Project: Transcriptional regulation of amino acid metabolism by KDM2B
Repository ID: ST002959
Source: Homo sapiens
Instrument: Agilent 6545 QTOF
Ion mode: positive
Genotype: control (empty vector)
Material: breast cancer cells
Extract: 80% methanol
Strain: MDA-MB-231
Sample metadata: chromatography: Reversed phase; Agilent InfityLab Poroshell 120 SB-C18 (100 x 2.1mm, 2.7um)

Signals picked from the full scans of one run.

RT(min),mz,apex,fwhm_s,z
15.97,330.3353,4.2e5,3,-
15.97,241.2263,3.8e5,14,-
15.97,594.1585,2.1e5,5,-
15.97,380.3691,1.8e5,25,-
15.99,225.2208,9.7e5,6,-
15.99,270.2416,4.0e5,6,-
15.99,348.2737,3.2e5,12,-
15.99,470.3687,2.9e5,4,-
15.99,357.1713,2.7e5,6,-
15.99,111.0804,2.3e5,87,-
15.99,358.2940,2.1e5,12,-
15.99,217.1944,1.8e5,5,-
16.00,256.2263,1.0e6,6,-
16.00,233.1890,3.1e5,6,-
16.00,359.2571,2.5e5,4,-
16.00,385.1330,2.3e5,6,1
16.00,284.1882,2.0e5,5,-
16.00,417.1597,1.7e5,4,-
16.00,151.1114,1.5e5,93,-
16.01,346.2577,1.9e5,6,-
16.02,302.2318,1.1e6,6,-
16.02,339.2627,6.8e5,4,1
16.02,350.3403,6.1e5,4,1
16.02,514.3934,2.4e5,5,1
16.02,134.0351,1.5e5,112,-
16.03,304.2475,5.6e5,6,-
16.03,287.2209,2.0e5,9,-
16.03,301.2363,1.9e5,6,-
16.04,297.2891,8.8e5,3,1
16.04,389.1110,4.9e5,28,1
16.04,213.1841,2.9e5,132,-
16.04,269.2101,2.9e5,36,-
16.04,406.1373,2.6e5,22,1
16.05,241.2157,3.8e5,8,-
16.07,299.2575,7.1e5,4,-
16.07,313.2728,4.9e5,8,-
16.07,346.3310,4.3e5,5,-
16.07,344.3148,2.9e5,9,-
16.07,107.0524,1.9e5,40,-
16.07,207.1737,1.7e5,8,-
16.08,159.1124,1.2e6,236,1
16.08,179.0631,1.1e6,294,-
16.08,303.2059,7.1e5,4,-
16.08,281.2468,5.5e5,26,1
16.09,444.3069,5.5e5,4,1
16.09,273.2051,3.4e5,5,-
16.09,330.2622,3.2e5,12,-
16.09,472.3389,2.8e5,4,1
16.09,290.1585,1.7e5,14,-
16.10,236.2000,2.9e5,5,-
16.10,602.4453,1.7e5,4,-
16.11,441.1322,1.3e6,4,1
16.11,362.2892,3.9e5,10,-
16.11,160.9896,1.7e5,78,-
16.11,200.9449,1.7e5,32,-
16.11,153.1270,1.6e5,6,-
16.11,377.2634,1.6e5,14,-
16.12,299.3043,1.2e6,3,-
16.12,117.1022,3.7e5,28,-
16.14,237.2207,4.3e5,7,-
16.14,211.1688,1.8e5,12,-
16.14,121.1010,1.6e5,32,-
16.15,107.0493,1.4e6,5,-
16.15,290.2676,7.6e5,10,-
16.16,402.3742,1.8e5,26,-
16.17,220.1771,1.1e6,8,-
16.17,341.1823,6.7e5,4,-
16.17,364.2580,3.9e5,4,-
16.17,174.9877,2.0e5,10,-
16.17,383.1266,2.0e5,3,-
16.18,253.2151,1.3e6,3,1
16.18,257.2103,4.8e5,6,-
16.18,390.2841,2.8e5,4,-
16.18,373.2571,2.4e5,4,-
16.18,265.2155,1.6e5,10,-
16.19,278.1745,5.4e5,4,-
16.19,327.2521,2.2e5,14,-
16.19,109.0648,1.8e5,6,-
16.20,327.0073,4.0e5,135,-
16.20,136.1117,2.7e5,5,-
16.20,112.1121,2.1e5,53,-
16.22,298.2732,9.1e5,5,-
16.22,411.1218,2.4e5,4,1
16.22,346.2577,1.5e5,8,-
16.23,429.1119,9.1e5,4,1
16.23,241.2263,5.3e5,11,-
16.23,306.2633,4.0e5,6,-
16.23,402.3571,3.6e5,3,-
16.23,130.9625,2.8e5,3,-
16.23,211.1798,2.0e5,19,-
16.23,90.0916,1.6e5,10,-
16.23,180.0506,1.5e5,14,-
16.24,316.3106,5.5e5,3,-
16.24,348.2523,4.5e5,4,-
16.26,257.2465,3.0e5,5,-
16.27,326.3233,3.8e5,10,-
16.29,273.2051,2.7e5,6,-
16.29,136.0212,2.4e5,7,-
16.30,519.1424,6.3e5,8,1
16.30,247.1684,2.2e5,6,-
16.31,339.3352,9.1e5,10,1
16.31,235.2047,6.9e5,3,-
16.31,369.1243,6.1e5,4,1
16.31,303.2305,2.3e5,6,-
16.31,264.2523,2.1e5,3,-
16.31,386.1518,1.8e5,4,-
16.31,207.2101,1.6e5,3,-
16.32,287.2209,1.3e6,5,-
16.32,111.1168,8.9e5,5,-
16.32,356.3148,1.9e5,6,-
16.32,217.1943,1.7e5,3,-
16.32,313.2728,1.6e5,4,-
16.33,468.3073,7.2e5,4,1
16.33,150.0151,1.6e5,75,-
16.36,174.9878,2.0e5,8,-
16.37,307.1895,6.0e5,13,-
16.38,214.2159,8.3e5,4,-
16.38,241.2157,3.2e5,3,-
16.38,308.2787,2.7e5,3,-
16.39,300.2889,2.5e5,19,-
16.39,459.3942,2.3e5,4,1
16.39,209.1893,2.3e5,24,-
16.40,276.2157,3.6e5,5,-
16.41,356.2782,2.1e5,7,-
16.41,405.2989,1.6e5,33,-
16.42,352.3045,6.5e5,4,-
16.42,531.4069,3.7e5,39,-
16.42,317.2097,2.5e5,5,-
16.44,359.3146,2.0e5,11,-
16.44,335.2782,1.7e5,3,-
16.44,245.1885,1.6e5,3,-
16.44,334.3096,1.6e5,38,-
16.44,410.2521,1.5e5,4,-
16.46,384.3457,9.3e5,15,-
16.46,267.2424,9.0e5,30,1
16.46,258.2418,6.6e5,6,1
16.46,314.2683,5.7e5,5,-
16.46,403.2311,5.6e5,4,-
16.46,311.2571,5.0e5,6,-
16.46,256.2264,3.5e5,11,-
16.46,358.2941,1.9e5,7,-
16.46,400.3059,1.6e5,5,-
16.47,297.2413,1.2e6,6,-
16.47,396.3306,1.0e6,4,1
16.47,330.2626,6.3e5,3,-
16.47,295.2260,5.0e5,10,-
16.47,564.4269,2.5e5,34,1
16.47,282.2786,1.8e5,10,-
16.47,262.9152,1.7e5,105,-
16.47,201.0056,1.6e5,12,-
16.48,235.2047,1.1e6,5,1
16.48,353.3510,6.1e5,18,-
16.48,293.2080,3.3e5,3,-
16.48,117.0908,2.6e5,3,-
16.48,301.2364,1.9e5,3,-
16.48,207.2100,1.6e5,3,-
16.48,341.3039,1.6e5,14,-
16.49,257.2103,4.3e5,6,-
16.49,485.1232,2.1e5,4,-
16.49,200.1638,1.6e5,3,-
16.51,135.0802,4.8e5,163,-
16.51,163.1325,2.5e5,40,-
16.51,191.1536,2.3e5,72,-
16.52,316.2834,1.4e6,6,1
16.52,302.2679,1.0e6,7,1
16.52,440.3575,7.6e5,3,-
16.52,330.2993,4.4e5,3,-
16.52,301.2153,2.7e5,3,-
16.52,113.0597,2.0e5,235,-
16.52,125.0959,1.8e5,85,-
16.52,320.2427,1.8e5,5,-
16.52,151.1114,1.8e5,44,-
16.52,340.3397,1.7e5,3,-
16.53,263.2359,5.2e5,4,-
16.53,532.4727,2.5e5,31,-
16.53,197.1530,2.0e5,103,-
16.53,321.2398,1.6e5,6,-
16.54,309.3260,3.6e5,3,-
16.54,193.1583,2.8e5,14,-
16.54,420.1530,1.9e5,47,-
16.55,484.3840,7.9e5,4,1
16.55,431.4472,7.4e5,65,-
16.55,488.3573,2.4e5,4,-
16.55,213.1841,2.0e5,29,-
16.55,307.2009,1.9e5,28,-
16.55,572.4855,1.5e5,35,-
16.56,328.2142,4.2e5,4,-
16.56,181.1581,2.5e5,13,-
16.56,307.1896,1.6e5,6,-
16.56,369.2996,1.6e5,9,-
16.57,237.2206,3.0e5,6,-
16.59,431.3823,9.5e5,3,1
16.59,468.3071,5.6e5,4,1
16.59,528.4097,5.2e5,5,1
16.59,95.0857,4.9e5,59,-
16.59,269.2468,4.5e5,17,-
16.59,198.1849,4.4e5,12,-
16.59,339.2056,4.2e5,5,1
16.59,386.3257,4.0e5,13,-
16.59,259.1896,3.4e5,10,-
